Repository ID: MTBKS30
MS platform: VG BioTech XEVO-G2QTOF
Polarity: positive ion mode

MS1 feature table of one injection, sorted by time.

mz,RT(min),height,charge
97.964,0.31,1.6e2,-
153.125,0.32,1.3e2,-
184.986,0.32,3.4e2,-
184.982,0.35,2.1e2,-
186.982,0.35,1.3e2,-
106.991,0.35,1.3e2,-
118.944,0.38,3.1e2,-
159.971,0.39,2.0e2,-
156.967,0.39,1.8e2,-
172.978,0.39,1.3e2,-
97.970,0.40,2.2e2,-
154.964,0.40,1.7e2,-
154.969,0.41,1.5e2,-
114.966,0.41,1.3e2,-
145.954,0.42,1.6e2,-
128.952,0.43,3.5e2,-
107.949,0.43,2.3e2,-
153.127,0.43,1.6e2,-
143.959,0.43,3.3e2,-
182.958,0.43,1.7e2,-
161.970,0.43,1.3e2,-
163.941,0.44,3.0e2,-
149.931,0.44,1.6e2,-
139.963,0.45,2.4e2,1
145.930,0.45,2.2e2,-
195.906,0.46,1.2e2,-
146.936,0.46,1.8e2,-
106.992,0.47,1.7e2,-
131.967,0.47,1.6e2,-
161.968,0.47,1.5e2,-
96.963,0.47,1.5e2,-
182.962,0.47,1.8e2,-
117.935,0.50,2.5e2,-
158.001,0.51,2.6e2,-
156.967,0.51,2.4e2,-
184.987,0.51,2.1e2,-
184.983,0.51,2.2e2,-
130.010,0.51,1.3e2,-
112.957,0.52,1.2e2,-
96.960,0.52,1.9e2,-
145.955,0.52,1.5e2,-
171.991,0.53,1.8e2,-
142.962,0.54,2.8e2,-
158.007,0.55,2.0e2,-
281.050,0.55,1.4e2,-
139.960,0.55,1.3e2,-
182.985,0.55,3.8e2,-
143.959,0.56,3.1e2,-
154.966,0.56,1.4e2,-
186.977,0.56,1.2e2,-
186.950,0.57,2.2e2,-
142.959,0.58,2.3e2,-
153.129,0.58,1.3e2,-
184.983,0.58,1.6e2,-
161.971,0.58,1.3e2,-
186.982,0.58,1.3e2,-
182.963,0.59,1.4e2,-
199.989,0.60,1.5e2,-
139.961,0.60,2.1e2,-
97.968,0.61,2.0e2,-
102.012,0.61,1.2e2,-
156.964,0.62,2.4e2,-
157.998,0.62,1.7e2,-
96.964,0.62,1.3e2,-
107.951,0.62,2.5e2,-
142.959,0.62,2.0e2,-
97.971,0.63,1.7e2,-
117.931,0.63,1.4e2,-
149.930,0.63,1.3e2,-
136.951,0.66,1.5e2,-
158.004,0.67,1.7e2,-
117.935,0.68,1.7e2,-
159.967,0.68,2.9e2,-
147.933,0.68,1.6e2,-
96.960,0.69,2.1e2,-
159.973,0.69,1.2e2,-
154.964,0.69,1.2e2,-
266.016,0.75,3.2e2,-
70.979,0.75,2.1e2,-
338.971,0.75,1.4e2,-
130.965,0.89,3.0e2,-
111.042,0.93,4.4e2,-
414.044,0.94,4.1e2,-
337.091,0.94,3.6e2,-
143.033,0.94,3.4e2,-
577.100,0.94,3.1e2,-
69.030,0.94,2.9e2,-
806.183,0.94,2.1e2,-
161.045,0.94,2.0e2,-
173.093,0.94,1.6e2,-
344.140,0.94,1.5e2,-
69.035,0.96,4.4e2,-
187.108,0.96,3.8e2,-
198.147,0.96,3.5e2,-
99.045,0.96,2.8e2,-
271.070,0.96,1.9e2,-
273.082,0.98,2.8e2,-
187.118,0.98,2.3e2,-
162.021,0.98,2.2e2,-
486.036,0.98,2.0e2,-
